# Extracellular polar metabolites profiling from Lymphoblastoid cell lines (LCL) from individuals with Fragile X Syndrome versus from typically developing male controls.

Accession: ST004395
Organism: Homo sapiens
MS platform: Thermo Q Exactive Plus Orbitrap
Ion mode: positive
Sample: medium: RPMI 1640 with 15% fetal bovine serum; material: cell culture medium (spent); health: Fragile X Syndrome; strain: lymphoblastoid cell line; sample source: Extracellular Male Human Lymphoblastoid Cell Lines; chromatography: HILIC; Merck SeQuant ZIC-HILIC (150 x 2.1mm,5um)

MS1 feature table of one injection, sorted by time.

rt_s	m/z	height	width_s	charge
390	182.084	6.6e4	42	-
390	101.060	5.4e4	40	-
390	156.113	4.6e4	26	-
390	127.073	4.6e4	7	-
390	181.108	4.4e4	32	-
391	112.100	1.0e5	13	-
391	405.189	7.7e4	9	-
391	113.111	5.9e4	12	-
391	179.093	5.8e4	45	-
391	293.080	5.3e4	7	-
391	184.206	4.9e4	42	-
391	221.074	4.8e4	20	-
391	163.133	4.7e4	38	-
393	313.066	1.3e5	12	-
393	291.084	1.3e5	12	-
393	153.102	1.2e5	132	-
393	156.077	9.1e4	55	-
393	339.264	6.6e4	48	-
393	99.100	5.9e4	46	-
393	452.126	5.6e4	7	-
393	260.052	5.5e4	13	-
393	73.078	5.5e4	13	-
393	315.062	5.2e4	10	-
393	200.128	4.7e4	16	-
393	142.097	4.5e4	42	-
393	131.081	3.4e4	13	-
394	162.050	2.7e5	13	-
394	256.059	1.8e5	16	-
394	97.084	1.7e5	214	-
394	258.054	9.2e4	13	-
394	217.154	6.3e4	10	-
394	231.076	5.2e4	16	-
394	617.178	5.2e4	13	-
394	198.112	4.1e4	20	-
394	257.056	3.8e4	10	-
394	330.311	3.6e4	12	-
395	616.175	7.1e4	33	-
395	202.042	7.0e4	12	-
395	150.112	6.2e4	22	-
395	146.092	5.7e4	13	-
395	86.084	4.8e4	12	-
395	173.165	3.9e4	40	-
395	171.032	3.7e4	10	-
395	142.948	3.4e4	14	-
395	184.133	2.9e4	14	-
397	118.074	1.7e5	7	-
397	145.097	9.7e4	19	-
397	139.098	6.8e4	43	-
397	134.081	5.8e4	10	-
397	187.108	5.4e4	42	-
397	186.112	4.8e4	10	-
397	168.138	4.7e4	40	-
398	138.055	1.1e5	12	-
398	108.081	8.6e4	46	-
398	75.056	7.4e4	52	-
398	186.087	5.6e4	14	-
398	162.907	5.5e4	42	-
398	145.108	3.7e4	32	-
398	240.142	3.3e4	25	-
400	155.081	1.1e5	17	-
400	139.018	1.1e5	36	-
400	289.069	6.5e4	6	-
400	125.038	6.1e4	42	-
400	104.037	5.5e4	43	-
400	150.066	4.7e4	12	-
400	269.210	4.2e4	12	-
401	154.097	1.2e5	46	-
401	139.086	8.5e4	48	-
401	200.027	7.7e4	9	-
401	75.094	5.6e4	45	-
401	160.181	4.2e4	19	-
403	124.112	1.3e5	102	-
403	279.093	8.9e4	88	-
403	417.376	7.2e4	46	-
404	152.082	2.1e5	20	-
404	193.133	8.2e4	56	-
404	183.149	7.3e4	9	-
405	101.108	2.4e5	61	-
405	146.117	1.6e5	16	-
405	575.128	1.3e5	17	-
405	156.149	1.2e5	84	-
405	231.134	9.6e4	16	-
405	91.095	9.0e4	16	-
405	154.026	8.0e4	11	-
407	337.178	3.6e5	17	-
407	287.053	3.1e5	10	-
407	327.158	1.3e5	19	-
407	251.054	1.1e5	22	-
407	190.126	1.0e5	20	-
408	98.060	2.9e5	14	-
408	244.097	2.0e5	32	-
408	185.103	1.9e5	13	-
408	368.165	1.9e5	14	-
408	254.043	1.4e5	19	-
408	289.049	1.2e5	14	-
408	185.165	1.1e5	122	-
408	158.100	1.1e5	14	-
408	107.967	8.7e4	26	-
410	309.035	3.3e5	13	-
410	166.058	3.0e5	16	-
